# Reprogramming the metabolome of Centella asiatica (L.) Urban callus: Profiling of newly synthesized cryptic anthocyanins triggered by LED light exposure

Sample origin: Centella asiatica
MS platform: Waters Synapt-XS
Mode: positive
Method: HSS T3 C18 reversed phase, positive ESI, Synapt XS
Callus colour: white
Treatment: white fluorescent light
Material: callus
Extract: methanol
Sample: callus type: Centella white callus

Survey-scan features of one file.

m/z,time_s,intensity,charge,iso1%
187.139,3,2.8e2,-,-
279.187,4,2.3e2,-,-
224.146,5,2.8e2,-,-
183.002,5,2.4e2,-,-
354.312,9,2.6e2,-,-
354.306,11,2.4e2,-,-
224.142,14,3.9e2,-,-
182.998,14,2.5e2,-,-
224.146,14,3.4e2,-,-
280.121,15,2.9e2,-,-
194.130,16,2.3e2,-,-
280.117,17,3.9e2,-,-
186.971,20,2.7e2,-,-
174.141,20,2.3e2,-,-
279.181,20,2.4e2,-,-
191.007,22,3.1e2,-,-
187.140,22,2.4e2,-,-
182.997,27,2.3e2,-,-
280.118,29,3.8e2,-,-
224.145,30,4.5e2,-,-
158.015,32,3.6e2,-,-
191.007,33,2.7e2,-,-
182.997,33,2.6e2,-,-
199.195,35,2.5e2,-,-
187.141,36,2.5e2,-,-
224.145,36,2.8e2,-,-
330.006,40,2.7e2,-,-
329.009,40,3.8e2,-,-
330.011,40,2.4e2,-,-
485.933,40,2.7e2,-,-
441.962,40,6.7e2,1,43
328.008,40,4.6e2,-,-
372.987,40,3.6e2,-,-
354.971,40,3.6e2,-,-
379.024,40,3.2e2,-,-
299.021,40,3.0e2,-,-
306.977,40,2.8e2,-,-
554.956,40,2.8e2,-,-
455.942,40,2.8e2,-,-
427.985,40,2.7e2,-,-
337.992,40,2.7e2,-,-
195.048,40,2.6e2,-,-
200.987,40,2.4e2,-,-
251.177,40,2.3e2,-,-
553.951,40,2.3e2,-,-
169.059,41,7.2e2,-,-
424.987,41,6.8e2,-,-
237.039,41,6.3e2,-,-
219.001,41,5.5e2,-,-
310.996,41,3.3e2,-,-
179.070,41,2.8e2,-,-
239.033,41,2.6e2,-,-
442.960,41,2.5e2,-,-
554.946,41,2.4e2,-,-
343.983,41,2.3e2,-,-
266.181,41,6.2e2,-,-
297.990,41,6.0e2,-,-
397.000,41,5.0e2,-,-
373.984,41,3.8e2,-,-
356.004,41,3.3e2,-,-
228.000,41,2.7e2,-,-
467.967,41,2.4e2,-,-
416.953,41,2.4e2,-,-
194.075,41,6.1e2,-,-
309.996,41,5.4e2,-,-
154.048,41,5.0e2,-,-
246.015,41,3.0e2,-,-
597.928,41,2.9e2,-,-
440.966,42,6.5e2,-,-
325.975,42,5.4e2,-,-
395.998,42,4.2e2,-,-
306.981,42,3.3e2,-,-
398.939,42,3.0e2,-,-
169.025,42,2.7e2,-,-
555.952,42,2.4e2,-,-
389.962,42,2.3e2,-,-
276.009,42,5.0e2,-,-
355.972,42,3.5e2,-,-
525.960,42,2.6e2,-,-
209.056,42,6.2e2,-,-
213.035,42,4.4e2,-,-
299.027,42,4.2e2,-,-
328.000,42,3.4e2,-,-
285.008,42,5.1e2,-,-
396.007,42,4.6e2,-,-
455.948,42,4.3e2,-,-
403.943,42,3.8e2,-,-
261.990,42,3.6e2,-,-
372.985,42,3.2e2,-,-
614.906,42,2.6e2,-,-
346.930,42,2.6e2,-,-
599.927,42,2.6e2,-,-
418.964,42,2.6e2,-,-
172.004,42,2.5e2,-,-
483.941,43,8.3e2,1,42
171.018,43,6.5e2,-,-
370.950,43,4.0e2,-,-
259.956,43,3.7e2,-,-
442.906,43,3.6e2,-,-
556.924,43,3.5e2,-,-
320.964,43,2.4e2,-,-
499.921,43,7.6e2,1,38
198.952,43,6.3e2,-,-
144.008,43,5.8e2,-,-
300.984,43,4.1e2,-,-
463.436,43,2.8e2,2,53
512.937,43,2.7e2,-,-
540.943,43,2.6e2,-,-
250.958,43,7.3e2,-,-
272.973,43,7.0e2,-,-
371.950,43,4.3e2,-,-
304.982,43,3.8e2,-,-
333.472,43,3.2e2,-,-
195.047,43,3.2e2,-,-
274.974,43,3.1e2,-,-
540.950,43,3.0e2,-,-
354.968,43,2.8e2,-,-
434.932,43,2.6e2,-,-
515.891,43,2.5e2,-,-
456.948,43,2.5e2,-,-
629.897,43,2.4e2,-,-
491.937,43,2.4e2,-,-
212.047,43,2.3e2,-,-
613.920,43,3.8e2,-,-
390.468,43,3.7e2,-,-
556.912,43,3.2e2,-,-
455.450,43,2.8e2,-,-
541.940,43,2.6e2,-,-
378.956,43,2.4e2,-,-
254.958,44,7.3e2,-,-
441.960,44,4.3e2,-,-
190.997,44,3.5e2,-,-
299.023,44,3.3e2,-,-
129.988,44,2.7e2,-,-
491.928,44,2.3e2,-,-
140.971,44,7.1e2,-,-
288.952,44,6.3e2,-,-
112.987,44,6.0e2,-,-
371.944,44,3.1e2,-,-
320.959,44,2.4e2,-,-
158.105,44,7.8e2,-,-
277.103,44,4.7e2,-,-
259.089,44,7.5e2,-,-
240.044,44,4.5e2,-,-
368.100,44,4.2e2,-,-
307.976,44,3.5e2,-,-
323.957,44,2.6e2,-,-
411.048,45,4.5e2,-,-
349.062,45,4.1e2,-,-
433.039,45,2.7e2,-,-
333.088,45,2.5e2,-,-
180.065,45,2.3e2,-,-
236.925,45,7.4e2,-,-
304.917,45,7.2e2,-,-
336.868,45,6.9e2,-,-
102.062,45,4.4e2,-,-
292.221,45,3.6e2,-,-
388.886,45,3.2e2,-,-
427.019,45,2.6e2,-,-
238.921,45,2.4e2,-,-
252.899,45,3.7e2,-,-
198.117,45,2.6e2,-,-
375.240,45,2.6e2,-,-
178.074,45,3.8e2,-,-
252.051,45,3.3e2,-,-
280.852,46,7.9e2,-,-
180.909,46,3.3e2,-,-
332.870,46,2.7e2,-,-
216.031,46,7.8e2,-,-
214.857,46,7.4e2,-,-
364.819,46,6.7e2,-,-
264.875,46,5.2e2,-,-
380.792,46,3.7e2,-,-
198.881,46,3.0e2,-,-
500.799,46,2.8e2,-,-
223.039,46,2.5e2,-,-
194.048,46,8.0e2,-,-
236.077,46,3.9e2,-,-
223.042,46,3.3e2,-,-
538.991,46,2.4e2,-,-
387.034,46,6.9e2,-,-
554.968,46,4.7e2,-,-
471.001,46,4.1e2,-,-
528.797,46,4.0e2,-,-
339.213,46,2.8e2,-,-
478.868,46,2.8e2,-,-
542.771,46,2.8e2,-,-
145.157,46,2.6e2,-,-
299.995,46,2.6e2,-,-
638.930,46,2.4e2,-,-
526.796,46,8.2e2,-,-
410.880,46,7.7e2,-,-
494.845,46,7.2e2,-,-
418.984,46,6.1e2,-,-
208.901,46,5.3e2,-,-
303.068,46,4.8e2,-,-
512.821,46,4.0e2,-,-
237.073,46,3.8e2,-,-
428.855,46,3.3e2,-,-
578.826,46,2.9e2,-,-
